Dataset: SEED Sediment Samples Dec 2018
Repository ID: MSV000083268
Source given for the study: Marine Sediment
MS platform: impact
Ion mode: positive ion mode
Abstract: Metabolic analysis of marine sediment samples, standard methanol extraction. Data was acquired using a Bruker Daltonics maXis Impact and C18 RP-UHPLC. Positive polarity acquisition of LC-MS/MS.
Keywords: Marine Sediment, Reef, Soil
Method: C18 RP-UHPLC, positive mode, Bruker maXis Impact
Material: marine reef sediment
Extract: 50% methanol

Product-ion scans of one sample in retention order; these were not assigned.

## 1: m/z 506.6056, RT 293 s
121.0756	11
215.1283	33
216.1336	9
299.0563	11
463.9348	8
481.2578	12
494.2812	8
503.2802	27
504.2823	35
506.6046	100

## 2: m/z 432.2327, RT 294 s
125.0940	32
152.0630	13
227.1234	17
229.1453	27
412.7377	13
432.2354	100

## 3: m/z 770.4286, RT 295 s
89.0599	6
133.0850	9
199.1315	22
215.1269	19
259.1530	5
767.4403	100
768.4431	47
770.4255	42

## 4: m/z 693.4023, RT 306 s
199.1329	4
213.1520	7
691.3885	5
693.4034	100

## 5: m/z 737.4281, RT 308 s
133.0851	5
213.1483	8
716.7175	3
719.3796	3
734.4262	2
735.4146	11
737.4272	100

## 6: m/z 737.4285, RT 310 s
133.0853	7
213.1490	30
351.2044	17
352.2027	5
413.1738	5
695.3871	7
706.3369	7
737.4296	100

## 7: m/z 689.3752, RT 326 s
89.0614	7
199.1326	3
215.1274	16
622.0353	3
686.3817	4
686.8834	3
687.4390	3
687.8699	3
689.3707	100

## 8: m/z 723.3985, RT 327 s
133.0848	8
215.1280	51
216.1328	11
259.1531	9
720.0587	11
720.4052	25
720.7255	12
721.0644	5
721.4341	86
723.3972	100

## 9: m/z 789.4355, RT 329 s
133.0856	8
171.0973	6
177.1107	6
215.1278	68
216.1313	5
259.1553	17
347.2072	5
787.4365	7
787.9240	6
789.4371	100

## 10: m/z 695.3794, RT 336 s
199.1330	3
215.1271	2
383.2145	2
692.3884	3
693.4012	7
695.3804	100

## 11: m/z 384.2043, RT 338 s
95.0862	8
121.0277	10
133.0288	6
137.1323	15
148.0392	23
149.0231	100
150.0258	10
165.0657	7
166.0496	27
284.1646	25

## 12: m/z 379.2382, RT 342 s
95.0864	13
105.0342	100
106.0349	7
122.0605	20
137.1322	26
149.0238	4
154.1563	19
258.1845	6
379.2384	5

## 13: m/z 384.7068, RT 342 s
121.0270	8
137.1331	14
148.0405	15
149.0225	100
150.0245	6
166.0514	21
284.1644	26

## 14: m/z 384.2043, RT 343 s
95.0875	9
133.0274	9
137.1344	22
148.0392	23
149.0233	100
150.0258	23
166.0502	42
175.0158	30
284.1641	53
331.1283	17

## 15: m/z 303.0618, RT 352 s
88.0236	26
88.0750	26
102.0919	29
106.0871	42
116.0538	50
284.2928	100
285.2950	32

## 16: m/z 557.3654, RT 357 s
185.1510	6
215.0871	11
259.1167	8
261.1287	5
347.1655	12
348.1711	4
349.1836	3
554.8586	3
555.3519	38
557.3643	100

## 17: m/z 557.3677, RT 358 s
158.9622	3
215.0883	8
259.1138	11
303.1433	6
304.1414	3
347.1648	12
348.1744	4
554.8228	4
555.3524	18
557.3658	100

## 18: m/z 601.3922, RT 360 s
259.1090	7
303.1455	6
304.1441	5
347.1628	5
373.1874	5
558.0126	5
598.3611	15
598.8597	19
599.3734	95
601.3925	100

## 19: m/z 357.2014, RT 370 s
126.1284	8
156.1381	5
273.1079	7
294.2457	13
295.2438	24
355.2687	24
357.2017	100

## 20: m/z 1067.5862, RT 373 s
137.1296	5
154.1595	7
302.1753	10
448.2262	7
466.2393	11
602.3579	20
603.3619	9
748.4057	10
766.4251	8
1067.5886	100

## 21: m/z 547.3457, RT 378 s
95.0880	4
137.1328	6
140.0692	6
149.0224	10
355.1532	6
544.3221	5
545.2889	6
545.3417	8
547.3441	100

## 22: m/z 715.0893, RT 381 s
89.0591	14
91.0558	6
109.1017	8
307.2622	20
308.2656	6
670.7306	19
671.0627	11
712.7495	7
713.0864	7
715.0836	100

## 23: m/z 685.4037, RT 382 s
89.0600	9
95.0868	5
133.0865	5
158.9668	4
307.2657	17
427.1985	4
525.2781	5
683.4003	14
683.7252	6
685.4029	100

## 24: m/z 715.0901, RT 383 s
133.0857	6
307.2652	17
427.2049	4
670.7282	3
671.0623	5
671.3953	4
700.0869	3
713.0814	4
713.4084	6
715.0891	100

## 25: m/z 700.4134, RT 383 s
121.1008	4
133.0847	5
144.0775	5
158.9636	5
226.9499	6
307.2616	15
427.1958	5
656.3864	5
698.4021	9
700.4106	100

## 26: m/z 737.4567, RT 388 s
133.0863	5
158.9682	5
264.9315	6
307.2655	12
671.4077	5
714.7509	5
734.4332	7
734.7753	6
735.4617	8
737.4474	100

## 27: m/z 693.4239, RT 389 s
133.0849	4
177.1122	3
307.2655	10
308.2640	5
646.3902	2
690.0674	13
690.4109	17
690.7427	6
691.0774	5
693.4219	100

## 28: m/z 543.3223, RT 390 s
95.0866	7
145.1021	6
307.2661	9
540.3224	38
540.8219	28
541.3224	34
541.6493	6
541.8218	10
543.3184	100

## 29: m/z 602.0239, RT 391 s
89.0613	4
307.2629	11
308.2724	2
525.2882	2
557.9944	2
558.3287	2
569.3106	2
600.0200	2
600.3507	4
602.0230	100

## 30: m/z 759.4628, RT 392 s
89.0598	2
133.0868	4
177.1127	1
307.2633	11
308.2648	4
693.4175	2
693.9238	1
756.4485	2
756.9537	2
759.4605	100
